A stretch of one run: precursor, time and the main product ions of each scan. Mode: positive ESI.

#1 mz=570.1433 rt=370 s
m/z, Intensity
138.095, 35
145.086, 16
293.203, 24
308.987, 31
339.277, 20
339.305, 21
415.985, 28
417.145, 20
420.174, 38
457.201, 58
461.050, 18
462.223, 22
474.190, 40
475.216, 100
476.188, 39
477.209, 28
479.207, 22
488.966, 30
490.016, 33
511.163, 28
524.273, 27
526.239, 33
529.020, 34
530.570, 41
536.001, 13
536.214, 16
540.005, 66
550.287, 34
567.190, 19
568.384, 21

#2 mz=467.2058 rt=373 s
m/z, Intensity
172.955, 7
176.103, 5
177.036, 9
198.966, 100
199.974, 6
207.044, 7
209.049, 7
242.959, 27
263.067, 7
296.300, 9
309.090, 5
311.093, 40
312.093, 9
353.413, 5
355.080, 42
356.085, 8
357.072, 13
358.089, 5
385.281, 10
386.812, 3
394.168, 6
412.229, 11
431.066, 8
465.260, 5
467.203, 56

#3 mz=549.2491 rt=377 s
m/z, Intensity
162.974, 10
172.962, 11
200.923, 9
210.965, 11
228.975, 27
246.981, 6
256.964, 15
305.928, 10
321.211, 7
321.240, 7
322.211, 7
337.206, 10
339.228, 12
355.765, 9
357.235, 7
358.231, 9
363.969, 7
365.124, 15
403.978, 9
419.048, 5
431.130, 9
457.150, 5
457.203, 23
457.281, 4
457.474, 6
458.206, 26
473.348, 35
475.215, 100
476.204, 25
477.202, 17
489.030, 11
493.206, 7
547.357, 8

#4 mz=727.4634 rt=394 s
m/z, Intensity
125.059, 8
152.887, 9
198.972, 7
205.001, 7
209.113, 12
284.968, 8
350.789, 9
352.975, 11
371.105, 7
423.003, 9
427.065, 5
428.105, 6
447.242, 6
457.198, 4
459.056, 7
525.268, 5
570.533, 5
583.330, 7
616.085, 16
619.069, 7
625.176, 4
626.473, 6
630.148, 13
642.214, 6
665.384, 8
700.951, 7
727.457, 100

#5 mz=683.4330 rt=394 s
m/z, Intensity
159.937, 12
198.974, 11
276.978, 13
277.071, 9
280.753, 11
299.187, 5
311.298, 11
339.313, 17
353.110, 10
383.077, 9
386.985, 10
397.220, 9
401.009, 7
424.811, 6
429.167, 8
443.272, 11
459.307, 8
469.004, 9
473.170, 9
491.682, 9
493.520, 11
510.393, 10
510.466, 7
541.073, 6
558.310, 9
578.865, 7
595.453, 7
597.328, 5
622.042, 4
633.939, 7
681.331, 27
681.449, 7
683.437, 100

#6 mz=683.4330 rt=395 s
m/z, Intensity
132.100, 14
198.968, 9
247.232, 16
256.896, 8
258.101, 11
350.921, 9
383.192, 6
389.265, 10
449.156, 8
479.093, 7
509.221, 5
509.375, 5
643.958, 6
649.127, 5
676.403, 7
683.434, 100

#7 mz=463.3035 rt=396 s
m/z, Intensity
111.042, 7
156.951, 6
181.030, 10
231.086, 7
239.078, 9
280.875, 6
285.000, 7
337.093, 9
337.155, 14
370.399, 5
379.147, 7
416.187, 5
463.299, 100

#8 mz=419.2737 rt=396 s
m/z, Intensity
112.056, 12
177.033, 7
292.129, 9
294.136, 7
299.020, 8
341.267, 4
342.998, 8
361.190, 4
377.171, 5
379.159, 7
380.162, 6
400.039, 7
415.182, 6
417.247, 7
419.278, 100

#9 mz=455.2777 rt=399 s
m/z, Intensity
152.059, 13
153.020, 12
169.026, 11
239.242, 12
267.151, 9
275.078, 8
282.286, 10
283.032, 12
311.255, 7
313.279, 12
314.210, 10
321.943, 6
330.014, 7
339.164, 9
384.220, 6
392.212, 4
408.901, 8
415.251, 9
455.279, 100

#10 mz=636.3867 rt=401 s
m/z, Intensity
97.091, 13
109.103, 22
111.120, 12
137.129, 14
153.093, 26
153.127, 14
157.124, 24
162.034, 15
171.104, 14
178.882, 11
178.907, 12
185.118, 12
203.132, 45
220.218, 10
240.154, 17
252.793, 9
259.154, 11
276.948, 11
291.730, 12
295.127, 9
303.795, 12
311.263, 36
343.190, 15
395.161, 10
463.339, 16
465.359, 25
466.360, 10
477.391, 11
488.958, 9
495.376, 100
496.372, 55
497.368, 16
497.398, 14
503.254, 13
523.912, 12
634.312, 14

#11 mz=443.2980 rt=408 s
m/z, Intensity
154.085, 14
163.107, 11
225.839, 5
340.323, 11
385.287, 24
397.215, 9
443.302, 100

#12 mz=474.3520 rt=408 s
m/z, Intensity
134.983, 24
135.986, 24
175.118, 36
179.146, 21
181.826, 15
244.125, 15
245.131, 12
270.888, 23
283.171, 28
339.282, 23
345.237, 25
355.132, 15
367.129, 24
371.010, 21
383.980, 27
401.999, 21
404.982, 30
419.239, 19
428.933, 17
431.210, 40
432.977, 21
433.231, 21
455.309, 19
472.328, 17
474.353, 100

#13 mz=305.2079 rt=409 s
m/z, Intensity
131.933, 70
186.833, 63
204.978, 65
245.062, 34
268.991, 67
278.295, 100

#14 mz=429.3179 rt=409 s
m/z, Intensity
138.903, 7
161.171, 8
162.024, 6
168.863, 6
241.889, 6
269.265, 3
306.765, 7
381.092, 4
427.315, 5
429.316, 100

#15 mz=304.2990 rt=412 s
m/z, Intensity
169.007, 15
196.962, 16
201.141, 17
223.092, 16
258.142, 14
289.117, 7
301.873, 9
302.305, 11
304.295, 100

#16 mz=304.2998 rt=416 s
m/z, Intensity
302.298, 9
304.300, 100

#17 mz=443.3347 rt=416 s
m/z, Intensity
136.025, 11
136.939, 17
145.047, 17
147.080, 10
154.929, 21
158.897, 7
167.106, 17
190.955, 16
208.851, 11
265.923, 14
288.963, 16
323.232, 11
414.179, 10
426.066, 11
443.332, 100

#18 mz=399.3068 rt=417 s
m/z, Intensity
133.977, 17
157.956, 16
182.968, 10
228.952, 10
242.964, 13
244.879, 17
252.155, 5
259.869, 12
275.918, 12
315.058, 14
337.706, 12
341.155, 12
371.970, 13
399.307, 100

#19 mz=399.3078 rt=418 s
m/z, Intensity
115.959, 91
162.053, 35
182.028, 40
210.924, 100
226.980, 99
236.145, 89
300.226, 76
315.154, 77
331.966, 96
336.204, 93

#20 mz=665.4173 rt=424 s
m/z, Intensity
135.122, 14
160.044, 7
163.107, 7
168.859, 6
213.238, 5
216.925, 6
229.098, 4
231.159, 9
247.934, 4
256.224, 7
280.259, 4
331.166, 6
359.315, 6
423.313, 9
475.990, 6
482.739, 5
485.179, 5
493.398, 5
494.391, 12
495.253, 6
507.274, 5
507.399, 4
524.399, 9
534.684, 5
540.012, 6
542.335, 7
558.021, 6
577.111, 6
582.892, 8
622.029, 100
622.210, 6
623.037, 13
624.027, 7
644.402, 5
645.931, 6
663.423, 8

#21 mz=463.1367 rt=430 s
m/z, Intensity
149.047, 4
151.027, 11
167.056, 15
169.025, 15
177.023, 7
178.817, 16
196.979, 12
207.033, 43
208.031, 14
223.065, 50
223.280, 7
225.042, 56
228.035, 11
253.082, 14
267.002, 12
267.993, 22
281.051, 54
282.056, 8
283.026, 16
283.053, 14
285.015, 22
286.030, 10
290.966, 9
299.060, 100
300.046, 7
301.048, 10
302.053, 9
302.910, 8
331.265, 14
343.005, 10
387.263, 17

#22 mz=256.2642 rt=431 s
m/z, Intensity
95.085, 15
100.082, 23
102.093, 14
119.090, 19
131.091, 16
144.144, 10
213.113, 11
256.265, 100

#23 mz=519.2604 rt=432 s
m/z, Intensity
133.982, 9
198.865, 6
251.050, 9
307.119, 5
308.110, 11
313.204, 9
346.850, 7
363.180, 17
387.044, 9
387.271, 7
389.244, 8
427.021, 4
446.232, 6
459.305, 4
459.784, 8
502.280, 8
503.222, 9
519.260, 100

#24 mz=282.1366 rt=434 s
m/z, Intensity
109.103, 15
118.066, 11
130.063, 10
171.108, 6
213.095, 9
215.105, 16
217.114, 11
217.132, 12
222.080, 8
222.114, 84
227.113, 8
229.120, 17
230.122, 5
231.122, 26
241.127, 19
243.119, 10
250.127, 13
251.957, 5
252.123, 100
253.132, 19
253.250, 6

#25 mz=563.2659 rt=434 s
m/z, Intensity
173.077, 9
212.995, 5
278.964, 8
305.046, 7
313.201, 7
380.252, 8
385.220, 4
459.048, 5
481.232, 5
504.252, 11
505.267, 4
517.241, 6
519.261, 9
545.056, 3
563.266, 100

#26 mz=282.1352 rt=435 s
m/z, Intensity
118.054, 13
121.103, 14
149.082, 5
164.005, 11
166.097, 14
197.116, 12
199.095, 9
207.085, 15
208.103, 20
209.110, 17
216.045, 11
222.123, 28
223.124, 21
224.010, 6
235.102, 14
241.120, 28
243.116, 14
248.136, 8
252.124, 100
253.143, 17
255.129, 9
271.979, 6
282.136, 19

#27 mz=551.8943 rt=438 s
m/z, Intensity
151.128, 79
156.962, 78
182.117, 82
193.063, 100
255.157, 65
298.074, 30
331.101, 71
362.272, 66
389.267, 89
390.220, 52
429.294, 90
447.304, 70
449.051, 71
463.214, 59
464.800, 35
505.339, 77
532.553, 79

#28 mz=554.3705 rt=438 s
m/z, Intensity
117.094, 13
316.193, 7
331.199, 11
382.846, 8
385.091, 10
424.245, 6
447.251, 11
447.292, 6
491.214, 8
498.262, 6
554.369, 100

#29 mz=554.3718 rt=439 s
m/z, Intensity
140.965, 13
157.108, 11
178.080, 8
214.052, 12
225.014, 10
229.159, 7
239.150, 6
250.798, 8
255.878, 7
257.081, 8
262.146, 8
320.982, 16
323.012, 9
326.209, 6
353.258, 10
400.973, 7
416.125, 11
426.385, 7
439.327, 9
455.284, 9
499.265, 8
505.315, 9
519.377, 9
551.354, 6
554.373, 100

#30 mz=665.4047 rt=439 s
m/z, Intensity
96.088, 17
98.097, 8
109.092, 10
109.116, 22
109.136, 9
135.124, 15
151.181, 19
181.166, 13
183.184, 15
189.018, 10
216.104, 15
265.252, 21
291.943, 9
311.156, 13
325.280, 9
335.122, 9
339.301, 8
340.764, 11
383.150, 8
464.317, 11
477.976, 12
493.390, 75
494.371, 11
494.403, 20
494.445, 14
540.013, 13
541.035, 11
558.018, 14
569.398, 8
586.981, 11
622.036, 100
622.106, 9
623.030, 17
623.388, 11
629.274, 8
663.517, 9

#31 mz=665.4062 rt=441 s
m/z, Intensity
109.103, 19
111.119, 8
137.098, 9
155.112, 8
173.119, 7
196.882, 8
214.005, 8
229.148, 6
230.120, 8
339.260, 6
339.301, 10
341.222, 9
353.288, 6
389.175, 7
391.305, 5
415.971, 7
439.167, 5
440.130, 6
466.702, 6
493.210, 8
493.396, 35
494.360, 5
496.003, 5
518.201, 7
521.422, 10
522.426, 6
539.998, 10
551.497, 6
621.095, 6
621.929, 8
622.028, 100
622.117, 5
623.032, 23
625.011, 5
631.488, 6
663.531, 6

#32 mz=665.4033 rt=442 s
m/z, Intensity
95.092, 11
109.148, 5
126.131, 8
137.127, 6
138.140, 5
160.903, 11
177.065, 9
184.078, 10
211.138, 9
218.192, 5
229.143, 14
247.141, 11
265.231, 7
294.936, 12
297.134, 8
333.982, 11
339.296, 27
346.400, 5
353.958, 6
381.008, 12
413.808, 9
455.961, 5
455.994, 5
493.387, 23
494.393, 25
495.399, 7
522.414, 9
540.005, 16
547.008, 4
604.385, 12
607.157, 9
621.975, 13
622.031, 100
622.102, 6
623.034, 22
662.452, 5

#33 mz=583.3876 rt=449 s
m/z, Intensity
120.092, 8
142.937, 7
223.876, 9
236.943, 14
289.102, 7
290.140, 8
305.273, 9
346.909, 7
379.281, 7
380.055, 11
428.026, 6
447.276, 6
464.180, 6
472.174, 11
502.138, 5
505.357, 11
523.476, 14
524.277, 7
526.041, 10
528.145, 5
558.014, 9
561.574, 16
564.374, 10
581.327, 14
583.396, 100

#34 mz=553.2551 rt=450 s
m/z, Intensity
155.087, 6
156.965, 5
178.920, 3
198.974, 12
367.106, 4
381.222, 5
420.181, 5
420.220, 7
437.202, 4
440.996, 3
449.275, 5
454.294, 4
458.266, 5
475.246, 5
484.208, 4
495.340, 6
550.640, 4
551.345, 5
553.256, 100

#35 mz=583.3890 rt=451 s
m/z, Intensity
157.113, 12
210.145, 6
260.946, 5
270.083, 7
270.998, 8
331.203, 8
335.162, 8
343.099, 9
385.010, 9
389.264, 5
448.314, 10
456.010, 6
476.293, 5
497.233, 13
498.255, 10
505.311, 5
558.154, 7
563.382, 7
581.329, 5
583.387, 100

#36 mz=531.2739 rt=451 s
m/z, Intensity
119.084, 100
134.066, 16
145.103, 15
165.089, 5
230.077, 13
235.027, 13
413.230, 9
503.403, 7
529.237, 10
529.288, 15
529.341, 21

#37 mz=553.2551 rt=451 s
m/z, Intensity
151.018, 4
201.139, 3
216.142, 4
227.103, 7
277.203, 5
287.995, 5
323.156, 3
326.206, 5
354.267, 4
419.184, 9
420.197, 6
442.037, 7
445.800, 4
463.020, 4
466.350, 4
469.149, 5
490.343, 4
492.297, 3
496.239, 4
497.233, 3
514.312, 4
550.620, 5
551.319, 3
553.257, 100

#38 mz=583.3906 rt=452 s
m/z, Intensity
95.086, 13
115.076, 9
138.907, 4
216.867, 6
281.849, 3
282.056, 6
299.858, 3
389.254, 6
390.253, 7
403.795, 3
413.218, 5
455.977, 5
481.052, 4
501.126, 5
505.322, 6
506.331, 6
519.001, 4
524.303, 8
527.006, 7
543.449, 4
545.376, 4
547.365, 4
558.021, 7
563.380, 4
580.422, 5
581.225, 4
581.258, 4
583.391, 100

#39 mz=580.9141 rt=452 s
m/z, Intensity
200.951, 100
258.871, 36
268.794, 53
288.800, 73
305.092, 66
313.269, 43
353.259, 40
437.150, 30
439.354, 52
465.389, 58
467.353, 89
477.666, 55
520.995, 42
542.904, 39
559.387, 48
578.425, 55
579.374, 58

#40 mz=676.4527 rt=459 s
m/z, Intensity
95.085, 16
121.062, 17
121.100, 13
122.106, 23
123.074, 22
123.118, 14
125.096, 29
149.135, 15
189.167, 10
205.161, 12
223.169, 13
239.242, 13
280.310, 22
283.221, 19
293.207, 11
299.220, 15
311.258, 19
341.018, 11
347.256, 12
365.146, 14
419.003, 15
423.122, 19
498.233, 17
519.442, 17
520.437, 11
525.238, 10
533.413, 38
534.422, 13
535.441, 100
536.438, 20
537.433, 35
537.524, 18
608.149, 9
627.537, 11
630.361, 10
676.460, 11

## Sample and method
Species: Vibrio mediterranei
Acquired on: maXis
Study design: Oculina patagonica corals and the pathogens Vibrio mediterranei and Vibrio coralliilyticus were studied alone and together, in petri-dish cultures and in coral experiments at 20 and 28 °C. Corals were uninfected, infected, or exposed to vibrios enclosed in dialysis membranes. The aim was to see how Vibrio competition changes coral metabolomes.
This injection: treatment: monoculture; material: bacterial culture; setting: 20 °C; method: C18 reversed phase, ESI positive, maXis Q-TOF
Data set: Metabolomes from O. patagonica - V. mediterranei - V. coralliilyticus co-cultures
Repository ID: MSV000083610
